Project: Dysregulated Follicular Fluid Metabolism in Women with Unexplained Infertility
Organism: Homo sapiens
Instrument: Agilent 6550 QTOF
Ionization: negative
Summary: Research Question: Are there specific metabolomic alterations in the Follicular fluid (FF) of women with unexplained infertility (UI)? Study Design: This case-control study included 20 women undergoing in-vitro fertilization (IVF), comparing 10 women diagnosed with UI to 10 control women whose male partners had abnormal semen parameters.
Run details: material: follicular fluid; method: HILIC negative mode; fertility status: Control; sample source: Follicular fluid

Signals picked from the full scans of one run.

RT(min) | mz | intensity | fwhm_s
4.66 | 506.3140 | 3.1e4 | 18
4.66 | 624.2796 | 2.0e4 | 19
4.66 | 614.2511 | 1.1e4 | 23
4.66 | 648.2784 | 5.5e3 | 18
4.66 | 604.2222 | 5.2e3 | 40
4.66 | 708.2372 | 5.0e3 | 22
4.66 | 698.2107 | 3.4e3 | 22
4.66 | 638.2507 | 3.3e3 | 19
4.66 | 494.3142 | 2.7e3 | 12
4.66 | 137.0210 | 2.5e3 | 29
4.66 | 279.2256 | 2.5e3 | 23
4.74 | 540.3214 | 5.7e5 | 13
4.74 | 480.3007 | 3.6e5 | 13
4.74 | 530.2922 | 2.7e5 | 13
4.74 | 255.2259 | 1.3e4 | 19
4.74 | 538.3047 | 7.3e3 | 17
4.74 | 624.3749 | 5.1e3 | 17
4.74 | 526.3046 | 4.3e3 | 17
4.79 | 512.2888 | 5.5e3 | 17
4.79 | 452.2683 | 4.6e3 | 17
4.79 | 502.2599 | 3.3e3 | 13
4.81 | 526.3395 | 4.2e3 | 17
4.94 | 371.8976 | 2.3e3 | 35
4.96 | 219.8395 | 4.2e3 | 41
4.96 | 257.8125 | 3.3e3 | 41
4.96 | 896.5676 | 3.1e3 | 8
4.96 | 221.8364 | 3.1e3 | 41
4.96 | 255.8156 | 2.9e3 | 41
4.96 | 311.2149 | 2.5e3 | 15
4.99 | 129.0517 | 4.1e4 | 14
4.99 | 569.4670 | 2.3e3 | 27
5.05 | 345.1997 | 7.2e3 | 10
5.05 | 488.9537 | 2.3e3 | 14
5.18 | 605.3934 | 6.4e3 | 8
5.18 | 464.3043 | 3.2e3 | 8
5.18 | 196.8057 | 2.4e3 | 32
5.19 | 436.2746 | 4.2e3 | 8
5.19 | 407.2713 | 3.9e3 | 21
5.19 | 198.8030 | 3.1e3 | 32
5.24 | 347.2151 | 6.9e3 | 10
